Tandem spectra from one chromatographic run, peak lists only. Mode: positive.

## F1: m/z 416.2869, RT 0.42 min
mzs: [70.0654,72.0811,84.0809,86.0965,110.0713,129.1022,130.0863,147.1129,260.1969,416.2898]
intensities: [379,398,404,1000,155,860,255,500,192,608]

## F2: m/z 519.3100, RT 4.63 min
mzs: [86.0965,126.0217,148.0039,395.2549,447.2931,448.2966,484.2528,502.2590,519.3145]
intensities: [22,27,652,116,1000,88,22,91,888]

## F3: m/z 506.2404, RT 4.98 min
mzs: [174.9900,203.0220,389.1642,410.1847,429.1947,445.1890,446.1956,447.2040,465.2165,483.2227]
intensities: [317,228,460,89,113,1000,122,219,297,102]

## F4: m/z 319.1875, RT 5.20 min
mzs: [66.9528,69.8806,84.1052,178.2130,209.1330,216.1585,319.1882]
intensities: [30,34,44,45,180,37,1000]

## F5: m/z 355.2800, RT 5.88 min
mzs: [55.0548,67.0547,69.0703,81.0702,83.0858,95.0856,97.1013,109.1013,121.1014,123.1169]
intensities: [433,624,850,884,708,1000,475,546,343,296]

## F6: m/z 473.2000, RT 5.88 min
mzs: [154.9421,172.9526,190.9623,210.9690,228.9784,246.9902,319.1957,337.2055,455.1873,473.1987]
intensities: [74,362,64,207,277,46,244,374,208,1000]

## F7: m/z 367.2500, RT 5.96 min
mzs: [81.0701,95.0856,109.1015,135.1168,138.0552,147.1170,187.9048,230.2270,285.0272,367.2455]
intensities: [54,51,49,40,49,31,29,27,30,1000]

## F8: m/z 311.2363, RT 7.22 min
mzs: [67.0546,69.0702,81.0701,83.0857,95.0855,121.1013,159.0808,227.1794,293.2263,311.2347]
intensities: [80,153,146,113,143,85,78,93,348,1000]

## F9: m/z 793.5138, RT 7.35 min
mzs: [319.1944,320.1971,337.2051,338.2088,360.2204,393.2321,394.2394,439.2359]
intensities: [854,71,1000,66,27,425,23,76]

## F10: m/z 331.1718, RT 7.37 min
mzs: [66.9553,81.0699,121.1004,133.8473,155.0190,171.0141,172.0139,239.1124,329.1582,331.1726]
intensities: [43,58,59,56,99,687,58,90,84,1000]

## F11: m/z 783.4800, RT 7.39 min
mzs: [70.0649,86.0966,107.0864,146.9820,180.0687,184.0723,319.1948,331.1730,337.2048,393.2304]
intensities: [42,162,38,71,46,121,614,57,1000,351]

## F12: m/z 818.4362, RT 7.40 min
mzs: [62.9821,88.9975,162.9072,165.9305,323.1968,325.2114,326.2144,428.1601,452.1623,818.4388]
intensities: [151,217,53,36,50,1000,87,148,39,138]

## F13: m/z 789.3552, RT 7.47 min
mzs: [71.0861,86.0965,87.0440,124.9994,184.0735,185.0767,186.0785,396.4711]
intensities: [24,181,29,33,1000,264,107,32]

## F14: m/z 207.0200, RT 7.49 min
mzs: [115.9642,116.9722,133.9748,156.9908,165.9909,184.0018]
intensities: [1000,62,430,59,45,112]

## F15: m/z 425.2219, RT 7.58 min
mzs: [55.9350,72.9375,90.9479,129.9713,131.9870,146.9740,151.9770,310.1566,329.1784,347.1889]
intensities: [883,704,1000,433,520,365,914,487,955,369]

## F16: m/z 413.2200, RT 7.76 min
mzs: [131.0004,157.0159,166.9853,189.0055,231.0163,245.0321,259.0474,338.1850,356.1959,413.2221]
intensities: [342,346,362,393,570,1000,858,391,560,797]

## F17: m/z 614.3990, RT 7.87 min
mzs: [55.9349,72.9375,238.0666,255.0671,275.0737,277.0887,295.0977,332.1437,334.1591,335.1631]
intensities: [143,66,61,61,78,169,67,195,1000,60]

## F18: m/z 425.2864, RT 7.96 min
mzs: [136.0446,161.0296,188.0652,208.0708,211.1474,254.9062,271.0392,333.2789,381.3615,425.2844]
intensities: [61,101,62,64,60,66,70,296,70,1000]

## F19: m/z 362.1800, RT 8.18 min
mzs: [65.8974,79.9232,155.0004,157.0155,181.0161,185.0107,189.0056,221.0228,339.1621,340.1668]
intensities: [58,56,92,79,69,79,285,70,1000,82]

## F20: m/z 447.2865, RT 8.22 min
mzs: [98.9843,155.0107,183.0420,278.7961]
intensities: [342,542,1000,63]

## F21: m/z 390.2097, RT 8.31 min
mzs: [68.9432,149.0225,225.0574,241.0531,257.0482,273.0421,349.1847,367.1934,380.1599,390.2068]
intensities: [130,92,684,136,132,357,120,1000,181,93]

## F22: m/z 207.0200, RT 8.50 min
mzs: [115.9642,116.9723,133.9748,156.9908,165.9911,184.0017]
intensities: [1000,60,424,58,61,117]

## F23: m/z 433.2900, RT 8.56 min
mzs: [169.0267,188.1076,203.1182,216.1398,231.1496,258.1855,375.2072,377.2227,418.2607,433.2855]
intensities: [44,169,173,588,419,89,250,199,84,1000]

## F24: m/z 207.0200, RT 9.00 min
mzs: [113.9637,115.9642,116.9722,133.9747,156.9908,165.9911,184.0017]
intensities: [22,1000,60,439,64,68,118]

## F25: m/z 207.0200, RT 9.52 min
mzs: [113.9636,115.9642,116.9723,133.9747,156.9908,165.1137,165.9912,184.0018]
intensities: [22,1000,55,410,63,21,55,123]

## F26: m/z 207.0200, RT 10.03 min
mzs: [115.9643,116.9718,133.9749,148.0871,156.9911,165.1137,165.9906,184.0018]
intensities: [1000,60,371,34,49,46,59,142]

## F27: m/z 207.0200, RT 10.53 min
mzs: [115.9643,116.9724,133.9749,156.9911,165.1140,165.9910,184.0017]
intensities: [1000,75,428,64,42,52,110]

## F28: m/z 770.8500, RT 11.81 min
mzs: [90.9767,158.9646,226.9519,274.9969,294.7231,362.9287,604.2641]
intensities: [506,390,1000,58,60,106,65]

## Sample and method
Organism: Mus musculus
Acquired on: Q Exactive
Study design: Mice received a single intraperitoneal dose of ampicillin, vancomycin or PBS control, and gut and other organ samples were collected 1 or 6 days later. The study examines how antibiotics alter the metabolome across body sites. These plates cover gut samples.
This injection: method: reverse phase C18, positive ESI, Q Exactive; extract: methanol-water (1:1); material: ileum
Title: ABX 3D Mouse Plates 1-16
Accession: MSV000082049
